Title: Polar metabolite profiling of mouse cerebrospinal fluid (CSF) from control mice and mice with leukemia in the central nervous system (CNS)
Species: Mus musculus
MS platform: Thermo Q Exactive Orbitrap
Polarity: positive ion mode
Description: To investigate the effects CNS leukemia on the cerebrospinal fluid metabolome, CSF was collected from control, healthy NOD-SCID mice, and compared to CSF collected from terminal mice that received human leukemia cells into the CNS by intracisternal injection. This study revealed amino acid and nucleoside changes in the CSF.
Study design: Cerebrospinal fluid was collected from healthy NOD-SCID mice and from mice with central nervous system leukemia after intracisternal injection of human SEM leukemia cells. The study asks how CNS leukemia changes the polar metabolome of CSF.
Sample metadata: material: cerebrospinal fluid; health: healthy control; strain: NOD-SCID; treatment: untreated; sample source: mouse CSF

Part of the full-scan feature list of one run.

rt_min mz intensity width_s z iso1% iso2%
5.77 76.076 3.0e6 13 - - -
5.77 206.102 2.9e6 35 - - -
5.77 146.980 2.7e6 22 - - -
5.79 204.123 9.7e6 16 1 9 -
5.82 186.076 4.2e6 25 1 10 -
5.85 158.045 3.9e6 16 1 6 -
5.93 102.055 1.3e7 10 - - -
5.95 139.119 4.4e7 19 - - -
5.95 132.102 1.6e7 24 1 6 -
5.95 92.110 8.1e6 19 - - -
5.95 86.096 4.7e6 22 1 5 -
5.98 118.086 6.2e7 17 1 6 -
5.98 231.097 1.5e7 27 1 9 -
5.98 217.081 6.9e6 19 1 9 -
6.03 238.099 2.0e7 6 1 15 31
6.03 224.083 3.0e6 6 - - -
6.06 102.055 4.0e7 5 - - -
6.06 176.091 6.7e6 21 1 9 -
6.06 263.075 4.2e6 62 1 13 4
6.09 225.086 4.9e6 22 1 12 -
6.09 282.119 3.0e6 21 1 14 -
6.11 143.081 8.7e6 19 - - -
6.11 150.112 4.7e6 14 1 7 -
6.14 90.055 7.4e6 8 - - -
6.16 74.096 2.0e7 8 - - -
6.19 125.071 4.9e6 33 - - -
6.19 119.081 3.4e6 10 - - -
6.22 138.048 6.7e6 10 - - -
6.24 150.058 3.7e7 22 1 5 5
6.24 133.032 8.0e6 24 1 4 5
6.24 188.070 7.7e6 21 1 12 -
6.24 205.097 7.7e6 19 - - -
6.27 102.055 1.1e8 11 1 4 2
6.30 138.048 6.3e6 14 - - -
6.32 156.072 2.2e7 24 - - -
6.32 158.154 3.7e6 21 1 12 -
6.35 203.102 1.1e8 27 1 9 1
6.35 143.081 1.5e7 14 - - -
6.35 275.123 6.4e6 35 - - -
6.35 138.076 4.8e6 19 - - -
6.38 120.065 1.1e8 32 1 4 1
6.38 84.044 3.4e6 40 - - -
6.38 72.044 3.0e6 35 - - -
6.40 102.055 1.3e8 16 1 4 -
6.40 90.055 1.7e7 22 1 4 -
6.40 138.055 5.6e6 21 1 8 -
6.43 74.096 2.5e7 22 - - -
6.43 143.081 1.5e7 21 1 6 -
6.43 245.160 4.3e6 24 - - -
6.48 185.092 5.6e7 67 1 9 -
6.48 238.099 1.2e7 6 - - -
6.48 113.071 3.4e6 13 - - -
6.56 159.076 4.8e7 17 1 7 1
6.56 141.066 3.7e7 19 1 6 -
6.56 119.081 8.1e6 24 1 5 -
6.56 83.060 6.3e6 297 - - -
6.56 123.055 3.8e6 19 1 8 -
6.59 161.092 5.4e6 56 - - -
6.61 74.096 2.5e7 8 - - -
6.72 74.096 3.1e7 14 - - -
6.72 122.081 8.1e6 41 - - -
6.72 88.076 4.9e6 16 - - -
6.77 171.112 4.4e6 205 - - -
6.80 171.076 1.5e7 30 1 7 -
6.80 146.045 2.9e6 18 - - -
6.93 74.096 3.5e7 35 - - -
6.93 177.102 7.0e6 14 1 9 -
6.93 203.139 5.1e6 25 - - -
6.96 202.118 8.3e6 33 1 9 2
7.04 191.102 1.3e7 67 1 8 -
7.04 170.129 7.1e6 11 1 9 -
7.04 142.050 3.6e6 268 - - -
7.12 219.097 4.7e6 13 - - -
7.12 244.079 3.0e6 18 - - -
7.14 222.097 2.6e7 29 1 9 3
7.14 432.031 2.0e7 18 1 19 8
7.14 221.113 9.9e6 54 1 8 -
7.14 164.092 8.3e6 11 1 7 -
7.17 170.092 2.0e7 17 1 7 -
7.17 227.102 3.3e6 11 1 12 -
7.20 189.087 4.9e7 8 1 8 -
7.20 130.050 2.1e7 8 1 4 -
7.20 172.060 1.1e7 11 1 7 -
7.20 245.076 1.1e7 10 1 11 -
7.20 317.086 5.7e6 8 1 14 -
7.20 227.066 4.2e6 11 1 11 -
7.20 218.113 4.0e6 8 - - -
7.20 273.071 3.0e6 10 - - -
7.20 72.081 2.8e6 21 - - -
7.22 157.061 8.9e7 10 1 6 -
7.22 139.050 4.8e7 8 1 6 -
7.22 118.086 2.1e7 21 1 6 -
7.22 257.076 1.4e7 11 1 9 -
7.22 124.100 1.4e7 14 - - -
7.22 276.071 6.9e6 10 1 10 -
7.22 201.087 6.8e6 11 1 9 -
7.22 127.050 6.2e6 10 - - -
7.22 154.050 5.3e6 10 - - -
7.22 260.076 4.6e6 10 1 13 -
7.22 358.123 4.0e6 10 1 15 -
